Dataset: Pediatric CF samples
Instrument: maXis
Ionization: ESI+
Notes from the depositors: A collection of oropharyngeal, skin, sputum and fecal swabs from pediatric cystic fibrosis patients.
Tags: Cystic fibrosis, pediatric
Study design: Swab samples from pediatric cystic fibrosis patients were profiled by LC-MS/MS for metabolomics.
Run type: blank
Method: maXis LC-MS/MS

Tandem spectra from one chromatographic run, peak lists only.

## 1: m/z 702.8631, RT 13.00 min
[(90.9673 4); (105.0292 5); (117.1042 7); (158.9632 9); (163.0743 3); (177.1141 5); (189.1066 4); (217.1221 4); (217.1930 3); (226.9477 46); (227.1934 3); (242.8456 3); (243.0130 4); (267.2870 3); (298.9656 3); (337.1025 12); (354.8861 3); (356.0875 3); (362.1318 3); (362.9270 10); (365.1339 100); (365.2389 3); (388.2992 3); (421.8881 3); (447.3499 3); (455.1082 3); (558.0162 4); (679.4741 4)]

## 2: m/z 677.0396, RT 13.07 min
[(337.1028 51); (338.1062 6); (365.1336 100); (366.1369 18)]

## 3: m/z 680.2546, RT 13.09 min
[(337.1024 47); (338.1058 9); (365.1347 100); (366.1386 24); (367.1397 3)]

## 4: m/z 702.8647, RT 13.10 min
[(106.0302 3); (158.9584 5); (163.0721 10); (164.9100 2); (216.9212 2); (226.9469 23); (228.9516 3); (252.8919 2); (261.9325 3); (266.9891 2); (285.0176 2); (294.9443 5); (297.9740 2); (331.2077 3); (339.2929 2); (343.1621 2); (343.2132 2); (362.9198 4); (365.1354 100); (365.2557 3); (440.0762 3); (448.3588 3); (454.2977 3); (598.8580 2); (608.5688 2); (657.3669 2); (700.6453 2); (700.6887 3)]

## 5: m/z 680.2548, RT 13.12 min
[(337.1032 46); (338.1079 8); (365.1342 100); (366.1374 24); (367.1430 4)]

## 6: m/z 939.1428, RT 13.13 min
[(177.1079 19); (191.1362 15); (215.1510 15); (233.1882 14); (249.1107 16); (250.1165 14); (265.2083 14); (294.1355 19); (337.1025 15); (392.6920 13); (430.9148 30); (444.3069 28); (488.8310 15); (513.3904 93); (514.3893 37); (557.4188 69); (558.4214 32); (578.8849 13); (689.4907 24); (724.5217 15); (770.8420 33); (930.6383 17); (935.6572 89); (936.1547 94); (936.6600 86); (936.7355 23); (937.1489 29); (939.1429 100)]

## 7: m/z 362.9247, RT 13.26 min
[(90.9730 14); (91.0452 7); (105.0293 100); (106.0306 15); (106.0516 6); (107.9860 5); (136.0687 6); (143.0778 6); (158.9610 6); (163.0732 35); (164.0645 8); (323.1501 6)]

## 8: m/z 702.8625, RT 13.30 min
[(90.9720 9); (114.9121 5); (158.9562 13); (175.0894 7); (177.1044 7); (226.9483 100); (227.9504 8); (232.9005 6); (234.8768 6); (278.8906 6); (283.1784 7); (294.9366 8); (337.1151 8); (339.2936 11); (345.8868 6); (359.1505 6); (362.9214 20); (364.2604 8); (365.1315 70); (365.2730 5); (366.1306 7); (392.2139 5); (395.1550 7); (430.9181 14); (478.8569 5); (597.7917 5); (633.3315 6); (699.7945 5)]

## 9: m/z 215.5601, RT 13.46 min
[(101.0176 19); (105.0296 79); (105.0677 22); (114.9123 17); (131.9705 15); (154.9442 22); (160.9856 14); (172.9862 17); (178.9935 14); (185.0094 11); (185.0582 14); (189.8579 12); (190.9514 13); (197.0111 100); (198.0163 30); (201.0399 15); (202.0105 15); (202.0286 18); (202.9253 12)]

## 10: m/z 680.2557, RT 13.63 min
[(337.1013 40); (338.1087 12); (339.1082 3); (365.1337 100); (366.1382 19)]

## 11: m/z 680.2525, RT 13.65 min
[(243.0960 2); (337.1024 58); (338.1068 14); (339.1143 2); (365.1335 100); (366.1348 22); (367.1369 3)]

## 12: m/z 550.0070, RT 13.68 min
[(115.9549 12); (131.9706 14); (133.9642 34); (149.0513 7); (151.9773 15); (236.8792 9); (254.8756 9); (276.0516 8); (337.1034 100); (338.1051 34); (383.0940 15); (393.8634 8); (453.2582 8); (471.0132 8); (481.9529 7); (484.7417 9); (488.4577 8); (502.3441 8); (505.7369 8); (506.9462 8); (508.3557 14); (510.5222 8); (518.0009 7); (523.5289 7); (526.9914 13); (530.1285 7); (531.4969 7); (532.4125 8)]

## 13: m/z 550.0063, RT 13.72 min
[(74.9394 11); (115.9558 22); (116.9553 7); (133.9736 15); (166.9327 7); (205.9609 7); (228.0828 6); (234.9621 8); (236.8394 7); (272.9475 7); (306.8799 6); (337.1048 100); (338.1091 27); (339.1067 10); (365.1308 18); (390.8536 7); (414.8589 9); (415.0476 7); (438.1810 7); (447.7593 7); (448.1420 10); (448.9074 7); (496.7868 9); (501.6982 8); (508.2151 11); (508.9796 7); (525.9523 6); (545.9432 8)]

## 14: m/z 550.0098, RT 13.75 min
[(95.0095 6); (115.9551 9); (133.9685 14); (170.9838 6); (231.0554 5); (233.0775 10); (234.0812 5); (282.0078 5); (337.1044 100); (338.1042 21); (351.1767 5); (365.1250 5); (366.1335 6); (379.9417 5); (384.0977 5); (387.0470 6); (399.0618 5); (415.0482 5); (425.4768 6); (450.9323 8); (451.2716 7); (483.6834 9); (509.9727 9); (511.1665 8); (516.7521 6); (522.7321 6); (526.9991 9); (537.9998 5)]

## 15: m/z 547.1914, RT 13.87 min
[(95.0058 9); (115.9540 6); (133.9222 7); (149.0551 10); (152.9758 6); (222.9382 7); (231.9462 9); (233.0785 8); (257.0530 6); (283.0282 15); (307.1647 11); (324.8215 7); (337.1018 100); (338.1107 21); (343.0202 6); (349.9113 6); (350.8287 9); (356.8243 8); (399.8402 6); (402.8702 8); (409.8364 7); (429.2312 7); (429.9279 11); (438.7184 10); (443.0743 7); (499.2982 10); (506.7551 6); (507.1189 7)]
